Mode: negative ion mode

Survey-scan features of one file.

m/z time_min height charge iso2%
986.810 17.77 1.5e2 1 -
1195.877 17.77 1.2e2 - -
1048.794 17.77 7.8e1 - -
1131.837 17.77 7.6e1 1 -
655.509 17.78 7.7e1 - -
805.625 17.78 9.9e1 - -
929.694 17.78 7.5e1 - -
871.667 17.79 1.4e2 1 -
735.586 17.81 9.2e1 - -
190.930 17.82 6.7e2 - -
578.717 17.82 2.9e2 - -
806.564 17.82 1.9e2 - -
732.616 17.82 1.7e2 - -
766.597 17.82 1.4e2 - -
572.716 17.82 1.4e2 - -
685.645 17.82 1.3e2 - -
157.934 17.82 1.2e2 - -
534.727 17.82 1.0e2 - -
831.548 17.82 1.0e2 - -
760.592 17.82 9.9e1 - -
418.797 17.82 9.2e1 - -
391.795 17.82 8.9e1 - -
827.558 17.82 7.9e1 - -
146.939 17.83 3.7e2 - -
461.793 17.83 1.8e2 - -
804.575 17.83 1.5e2 - -
568.716 17.83 1.4e2 - -
274.863 17.83 1.2e2 - -
763.587 17.83 1.2e2 - -
462.797 17.83 9.6e1 - -
611.711 17.83 2.6e2 - -
420.791 17.83 2.1e2 - -
180.904 17.83 1.9e2 - -
566.715 17.83 1.7e2 - -
541.716 17.83 1.5e2 - -
492.724 17.83 9.4e1 - -
102.950 17.84 3.0e2 - -
263.869 17.84 2.1e2 - -
570.716 17.84 1.7e2 - -
683.645 17.84 1.4e2 - -
174.881 17.84 1.0e2 - -
564.716 17.84 8.7e1 - -
173.874 17.85 1.6e2 - -
217.866 17.85 1.6e2 - -
716.633 17.85 9.3e1 - -
136.912 17.86 1.2e2 - -
297.832 17.87 1.0e2 - -
253.843 17.87 8.8e1 - -
160.843 17.89 6.1e2 - -
162.842 17.89 5.4e2 1 -
199.808 17.89 4.5e2 - -
125.876 17.89 1.9e2 - -
126.884 17.89 1.3e2 - -
128.883 17.89 9.8e1 - -
141.872 17.89 1.5e2 - -
127.875 17.89 1.3e2 - -
143.869 17.89 9.6e1 - -
116.931 17.91 8.0e1 - -
173.874 17.94 1.4e2 - -
217.865 17.94 1.4e2 - -
654.659 17.94 8.4e1 - -
262.862 17.95 1.4e2 - -
146.941 17.96 1.8e2 - -
102.951 17.97 2.2e2 - -
263.870 17.97 1.8e2 1 -
218.873 17.97 1.1e2 - -
453.788 17.97 1.1e2 - -
334.796 17.97 8.5e1 - -
658.642 17.97 7.7e1 - -
190.931 17.98 2.6e2 - -
307.860 17.98 1.9e2 - -
541.717 17.98 1.1e2 - -
716.638 17.99 8.8e1 - -
525.716 18.00 7.9e1 - -
352.858 18.01 9.9e1 - -
671.636 18.04 7.5e1 - -
352.854 18.05 8.1e1 - -
217.866 18.10 9.3e1 - -
263.873 18.16 9.3e1 - -
